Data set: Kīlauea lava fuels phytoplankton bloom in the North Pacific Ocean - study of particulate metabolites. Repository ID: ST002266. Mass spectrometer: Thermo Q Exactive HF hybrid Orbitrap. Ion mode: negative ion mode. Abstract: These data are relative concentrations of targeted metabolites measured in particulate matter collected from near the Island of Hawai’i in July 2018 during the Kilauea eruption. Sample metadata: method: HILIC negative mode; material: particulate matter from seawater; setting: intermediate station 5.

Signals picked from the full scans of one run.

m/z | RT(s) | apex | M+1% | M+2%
61.0049 | 1020 | 1.1e5 | - | -
190.9183 | 1020 | 6.8e4 | - | -
348.8699 | 1021 | 3.3e5 | - | -
214.8325 | 1021 | 1.0e5 | - | -
193.9730 | 1021 | 7.9e4 | - | -
138.0187 | 1021 | 6.9e4 | - | -
211.2821 | 1021 | 5.7e4 | - | -
218.9698 | 1022 | 9.3e4 | - | -
270.0662 | 1022 | 9.1e4 | - | -
60.9668 | 1023 | 1.2e5 | - | -
60.9735 | 1023 | 1.0e5 | - | -
129.0911 | 1023 | 8.2e4 | - | -
61.0359 | 1024 | 1.5e5 | - | -
68.0129 | 1024 | 8.0e4 | - | -
132.0558 | 1025 | 1.5e5 | - | -
227.6933 | 1025 | 1.3e5 | - | -
98.9656 | 1025 | 1.2e5 | - | -
91.0290 | 1025 | 7.8e4 | - | -
61.0021 | 1029 | 3.1e5 | - | -
214.0804 | 1030 | 2.7e5 | - | -
132.8669 | 1030 | 8.0e4 | - | -
227.6951 | 1031 | 8.8e4 | - | -
87.0076 | 1032 | 5.0e4 | - | -
227.6898 | 1034 | 1.2e5 | - | -
98.9657 | 1034 | 1.2e5 | - | -
92.9588 | 1035 | 2.8e5 | - | -
61.0358 | 1035 | 1.6e5 | - | -
60.9738 | 1035 | 9.4e4 | - | -
214.0811 | 1036 | 2.4e5 | - | -
97.9583 | 1036 | 8.6e4 | - | -
256.2365 | 1037 | 1.1e5 | - | -
138.0188 | 1037 | 7.0e4 | - | -
164.9387 | 1038 | 9.0e4 | - | -
107.9330 | 1038 | 5.5e4 | - | -
227.6934 | 1039 | 1.4e5 | - | -
165.0186 | 1040 | 1.5e5 | - | -
209.0088 | 1041 | 2.2e5 | - | -
157.0003 | 1041 | 7.6e4 | - | -
76.9968 | 1041 | 6.8e4 | - | -
134.8937 | 1042 | 2.8e5 | - | -
98.0236 | 1042 | 8.9e4 | - | -
116.9334 | 1043 | 2.4e5 | - | -
118.9259 | 1044 | 2.1e5 | - | -
216.8535 | 1044 | 7.7e4 | - | -
89.0232 | 1044 | 7.2e4 | - | -
60.9567 | 1045 | 2.0e5 | - | -
192.9108 | 1045 | 6.2e4 | - | -
60.9570 | 1046 | 1.6e5 | - | -
166.9516 | 1046 | 7.5e4 | - | -
213.0738 | 1047 | 2.3e5 | - | -
143.9148 | 1047 | 1.8e5 | - | -
195.9054 | 1047 | 1.5e5 | - | -
171.1383 | 1047 | 9.4e4 | - | -
136.8908 | 1047 | 8.8e4 | - | -
136.9787 | 1047 | 6.6e4 | - | -
100.9248 | 1048 | 7.9e4 | - | -
60.9668 | 1050 | 1.3e5 | - | -
61.0087 | 1050 | 9.9e4 | - | -
193.9728 | 1050 | 8.7e4 | - | -
118.9317 | 1050 | 8.4e4 | - | -
157.9970 | 1052 | 6.9e4 | - | -
214.0798 | 1053 | 2.3e5 | - | -
237.1246 | 1054 | 9.2e4 | - | -
60.9746 | 1055 | 9.6e4 | - | -
172.9763 | 1055 | 6.1e4 | - | -
228.0700 | 1057 | 9.2e4 | - | -
250.9631 | 1057 | 6.7e4 | - | -
230.9548 | 1059 | 6.2e4 | - | -
138.9135 | 1059 | 5.4e4 | - | -
98.9656 | 1060 | 1.4e5 | - | -
112.9362 | 1062 | 1.4e5 | - | -
61.0269 | 1063 | 1.9e5 | - | -
109.0397 | 1064 | 2.9e5 | - | -
145.0511 | 1064 | 2.1e5 | - | -
68.0129 | 1064 | 1.6e5 | - | -
82.0286 | 1064 | 1.3e5 | - | -
92.0243 | 1064 | 8.1e4 | - | -
61.0358 | 1066 | 1.7e5 | - | -
60.9799 | 1066 | 1.3e5 | - | -
91.0290 | 1066 | 1.2e5 | - | -
61.0099 | 1066 | 1.0e5 | - | -
138.0188 | 1067 | 1.1e5 | - | -
165.0186 | 1067 | 8.1e4 | - | -
250.9226 | 1067 | 6.1e4 | - | -
61.0268 | 1069 | 1.9e5 | - | -
227.6903 | 1069 | 1.3e5 | - | -
60.9755 | 1069 | 9.6e4 | - | -
157.0116 | 1069 | 8.0e4 | - | -
60.9739 | 1070 | 9.8e4 | - | -
61.0169 | 1071 | 1.1e5 | - | -
118.9258 | 1071 | 7.2e4 | - | -
173.1038 | 1072 | 1.1e5 | - | -
143.1069 | 1073 | 1.8e5 | - | -
60.9667 | 1073 | 1.3e5 | - | -
76.9968 | 1074 | 8.2e4 | - | -
117.0183 | 1074 | 6.5e4 | - | -
92.9588 | 1075 | 2.5e5 | - | -
61.0049 | 1075 | 1.1e5 | - | -
218.9696 | 1075 | 1.0e5 | - | -
60.9793 | 1075 | 8.6e4 | - | -
264.9432 | 1075 | 7.1e4 | - | -
214.0812 | 1076 | 2.6e5 | - | -
60.9475 | 1076 | 2.0e5 | - | -
171.1385 | 1076 | 7.4e4 | - | -
60.8694 | 1077 | 3.2e5 | - | -
118.0402 | 1077 | 1.1e5 | - | -
313.3980 | 1078 | 8.5e4 | - | -
157.9971 | 1078 | 7.6e4 | - | -
108.9364 | 1078 | 5.0e4 | - | -
60.9741 | 1079 | 1.2e5 | - | -
60.9566 | 1080 | 1.9e5 | - | -
61.0095 | 1080 | 1.5e5 | - | -
157.0004 | 1080 | 6.9e4 | - | -
348.8812 | 1080 | 6.3e4 | - | -
61.0269 | 1082 | 1.8e5 | - | -
76.9968 | 1082 | 8.6e4 | - | -
121.0509 | 1083 | 1.4e5 | - | -
163.0616 | 1083 | 1.1e5 | - | -
250.9225 | 1083 | 8.4e4 | - | -
60.9738 | 1084 | 1.2e5 | - | -
129.0912 | 1084 | 9.4e4 | - | -
68.0129 | 1085 | 1.6e5 | - | -
124.0506 | 1085 | 9.2e4 | - | -
227.6932 | 1086 | 1.4e5 | - | -
136.9785 | 1086 | 7.6e4 | - | -
132.0558 | 1087 | 2.8e5 | - | -
148.0509 | 1087 | 1.6e5 | - | -
82.0287 | 1087 | 1.5e5 | - | -
118.0400 | 1087 | 1.4e5 | - | -
136.0507 | 1087 | 1.3e5 | - | -
105.0447 | 1087 | 1.1e5 | - | -
125.8991 | 1088 | 3.5e5 | - | -
152.9168 | 1088 | 9.1e4 | - | -
264.9432 | 1089 | 9.4e4 | - | -
311.8975 | 1089 | 9.0e4 | - | -
89.0232 | 1090 | 6.8e4 | - | -
60.9567 | 1091 | 2.2e5 | - | -
347.8818 | 1091 | 6.2e4 | - | -
311.3986 | 1093 | 1.0e5 | - | -
354.8826 | 1093 | 6.6e4 | - | -
193.9729 | 1097 | 7.7e4 | - | -
61.0099 | 1097 | 8.8e4 | - | -
91.0290 | 1098 | 3.0e5 | - | -
227.6898 | 1098 | 1.2e5 | - | -
171.0668 | 1098 | 1.1e5 | - | -
234.9472 | 1100 | 7.0e4 | - | -
107.9331 | 1101 | 9.7e4 | - | -
190.9182 | 1101 | 7.5e4 | - | -
138.0187 | 1101 | 7.3e4 | - | -
237.1246 | 1102 | 8.9e4 | - | -
61.0169 | 1103 | 2.0e5 | - | -
212.8343 | 1103 | 7.8e4 | - | -
61.0269 | 1104 | 1.9e5 | - | -
60.9667 | 1104 | 1.3e5 | - | -
98.0236 | 1104 | 9.4e4 | - | -
145.0511 | 1105 | 1.8e5 | - | -
92.0242 | 1105 | 9.2e4 | - | -
250.9630 | 1105 | 9.1e4 | - | -
138.9134 | 1105 | 6.0e4 | - | -
348.8699 | 1106 | 2.6e5 | - | -
125.8991 | 1107 | 3.2e5 | - | -
560.8768 | 1107 | 9.0e4 | - | -
121.0509 | 1108 | 1.7e5 | - | -
130.0401 | 1108 | 1.3e5 | - | -
82.0287 | 1108 | 1.3e5 | - | -
148.0508 | 1108 | 1.3e5 | - | -
120.0557 | 1108 | 1.0e5 | - | -
105.0447 | 1108 | 8.7e4 | - | -
111.0189 | 1108 | 7.9e4 | - | -
214.0806 | 1108 | 2.5e5 | - | -
61.0272 | 1108 | 2.0e5 | - | -
133.0173 | 1108 | 8.4e4 | - | -
228.0699 | 1109 | 9.6e4 | - | -
118.0401 | 1110 | 8.8e4 | - | -
138.0186 | 1110 | 8.0e4 | - | -
172.9762 | 1110 | 4.9e4 | - | -
157.0002 | 1111 | 7.4e4 | - | -
230.9548 | 1112 | 6.0e4 | - | -
250.9226 | 1113 | 7.4e4 | - | -
61.0094 | 1114 | 1.0e5 | - | -
136.9784 | 1114 | 6.6e4 | - | -
61.0360 | 1116 | 1.5e5 | - | -
127.8963 | 1116 | 1.4e5 | - | -
60.8694 | 1117 | 3.1e5 | - | -
98.9547 | 1117 | 1.0e5 | - | -
98.9657 | 1118 | 1.4e5 | - | -
310.8984 | 1118 | 9.4e4 | - | -
134.9851 | 1118 | 6.9e4 | - | -
63.9995 | 1119 | 8.3e4 | - | -
68.0129 | 1119 | 1.6e5 | - | -
82.0286 | 1119 | 1.1e5 | - | -
92.0242 | 1119 | 7.7e4 | - | -
61.0269 | 1120 | 2.1e5 | - | -
129.0547 | 1120 | 6.4e4 | - | -
171.1383 | 1121 | 8.4e4 | - | -
312.8972 | 1121 | 7.4e4 | - | -
138.9133 | 1121 | 7.1e4 | - | -
193.9728 | 1122 | 9.0e4 | - | -
61.0095 | 1123 | 1.1e5 | - | -
138.0187 | 1124 | 8.6e4 | - | -
